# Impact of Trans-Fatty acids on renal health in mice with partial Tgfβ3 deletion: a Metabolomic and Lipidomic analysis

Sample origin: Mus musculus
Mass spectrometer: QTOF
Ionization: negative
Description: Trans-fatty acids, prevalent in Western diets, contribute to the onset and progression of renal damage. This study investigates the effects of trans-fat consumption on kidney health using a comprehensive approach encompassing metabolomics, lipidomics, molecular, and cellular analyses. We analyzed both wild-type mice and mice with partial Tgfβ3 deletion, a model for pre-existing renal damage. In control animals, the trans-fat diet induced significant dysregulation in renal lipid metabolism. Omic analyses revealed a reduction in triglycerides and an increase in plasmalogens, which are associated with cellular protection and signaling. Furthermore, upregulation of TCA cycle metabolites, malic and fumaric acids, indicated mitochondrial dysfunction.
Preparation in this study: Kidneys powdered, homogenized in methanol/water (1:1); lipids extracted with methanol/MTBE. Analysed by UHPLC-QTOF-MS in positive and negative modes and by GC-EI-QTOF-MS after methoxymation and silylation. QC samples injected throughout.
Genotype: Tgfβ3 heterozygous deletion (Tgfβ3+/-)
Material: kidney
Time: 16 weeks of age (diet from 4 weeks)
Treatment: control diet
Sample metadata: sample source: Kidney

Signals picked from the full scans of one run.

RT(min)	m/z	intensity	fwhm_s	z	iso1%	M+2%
25.23	398.885	1.4e3	29	-	-	-
25.25	219.952	1.4e3	15	-	-	-
25.25	826.956	1.3e3	295	-	-	-
25.25	337.205	1.2e3	416	-	-	-
25.26	188.933	2.3e3	20	-	-	-
25.26	874.941	1.3e3	443	-	-	-
25.26	508.874	1.2e3	380	-	-	-
25.28	336.862	2.7e3	65	-	-	-
25.28	222.950	1.7e3	62	-	-	-
25.28	97.946	1.2e3	131	-	-	-
25.31	148.917	1.7e3	307	-	-	-
25.36	305.862	1.8e3	45	-	-	-
25.40	135.902	4.9e3	735	-	-	-
25.40	303.861	1.2e3	167	-	-	-
25.41	158.892	3.7e3	476	-	-	-
25.41	310.963	1.3e3	88	-	-	-
25.43	162.933	1.3e3	92	-	-	-
25.45	375.951	1.4e3	10	-	-	-
25.45	328.956	1.3e3	12	-	-	-
25.46	373.953	2.9e3	12	-	-	-
25.48	188.940	1.9e3	9	-	-	-
25.48	56.964	1.2e3	12	-	-	-
25.51	336.864	3.4e3	40	-	-	-
25.51	473.284	1.4e3	195	-	-	-
25.51	233.945	1.3e3	34	-	-	-
25.53	781.953	1.6e3	509	-	-	-
25.53	592.835	1.1e3	181	-	-	-
25.55	93.909	5.2e3	728	-	-	-
25.55	157.931	1.5e3	389	-	-	-
25.55	344.863	1.3e3	221	-	-	-
25.56	530.866	1.2e3	378	-	-	-
25.58	152.900	1.4e3	35	-	-	-
25.58	342.851	1.3e3	63	-	-	-
25.58	489.827	1.2e3	93	-	-	-
25.60	188.933	2.2e3	14	-	-	-
25.61	219.951	1.5e3	20	-	-	-
25.61	321.890	1.5e3	6	-	-	-
25.65	233.930	1.2e3	5	-	-	-
25.68	145.896	2.8e3	380	-	-	-
25.68	792.951	1.4e3	431	-	-	-
25.68	476.830	1.2e3	119	-	-	-
25.70	118.980	2.2e3	700	-	-	-
25.71	119.036	5.4e3	1065	-	-	-
25.71	110.980	2.4e3	121	-	-	-
25.71	116.986	1.3e3	13	-	-	-
25.75	98.939	1.6e3	197	-	-	-
25.75	398.882	1.2e3	115	-	-	-
25.75	201.894	1.2e3	107	-	-	-
25.75	178.911	1.1e3	127	-	-	-
25.78	221.025	1.2e3	20	-	-	-
25.80	336.877	1.9e3	14	-	-	-
25.85	373.954	2.9e3	16	1	35	51
25.85	295.989	1.4e3	40	-	-	-
25.86	254.935	2.0e3	17	-	-	-
25.90	233.929	1.2e3	9	-	-	-
25.95	219.951	1.4e3	5	-	-	-
25.98	845.949	2.6e3	514	-	-	-
25.98	275.905	1.8e3	637	-	-	-
26.00	324.889	2.0e3	83	-	-	-
26.03	336.862	3.6e3	67	-	-	-
26.03	143.938	1.9e3	93	-	-	-
26.03	344.979	1.3e3	219	-	-	-
26.03	924.936	1.2e3	278	-	-	-
26.06	229.917	1.2e3	189	-	-	-
26.10	248.884	1.5e3	49	-	-	-
26.10	248.937	1.3e3	44	-	-	-
26.10	354.980	1.2e3	136	-	-	-
26.11	57.951	2.9e3	672	-	-	-
26.15	523.778	1.2e3	512	-	-	-
26.18	824.944	1.4e3	583	-	-	-
26.21	676.793	1.3e3	490	-	-	-
26.23	188.947	2.1e3	92	-	-	-
26.25	321.893	1.3e3	43	-	-	-
26.25	236.928	1.2e3	57	-	-	-
26.25	355.029	1.1e3	20	-	-	-
26.28	342.850	1.2e3	121	-	-	-
26.28	256.933	1.2e3	15	-	-	-
26.30	1047.936	1.7e3	894	-	-	-
26.30	233.944	1.1e3	6	-	-	-
26.31	181.992	1.3e3	42	-	-	-
26.33	147.893	1.2e3	67	-	-	-
26.35	267.934	1.2e3	104	-	-	-
26.36	303.882	1.3e3	373	-	-	-
26.41	170.911	1.6e3	297	-	-	-
26.41	276.897	1.2e3	21	-	-	-
26.43	291.884	1.3e3	219	-	-	-
26.45	288.936	3.5e3	584	-	-	-
26.45	608.806	1.3e3	334	-	-	-
26.46	254.987	1.4e3	172	-	-	-
26.48	173.909	1.5e3	256	-	-	-
26.48	458.863	1.2e3	76	-	-	-
26.48	165.041	1.2e3	21	-	-	-
26.51	128.933	1.2e3	22	-	-	-
26.53	374.955	1.4e3	40	-	-	-
26.55	219.951	1.6e3	5	-	-	-
26.58	154.991	1.3e3	137	-	-	-
26.58	371.901	1.2e3	103	-	-	-
26.60	233.930	1.4e3	20	-	-	-
26.60	365.889	1.3e3	47	-	-	-
26.61	171.875	1.2e3	142	-	-	-
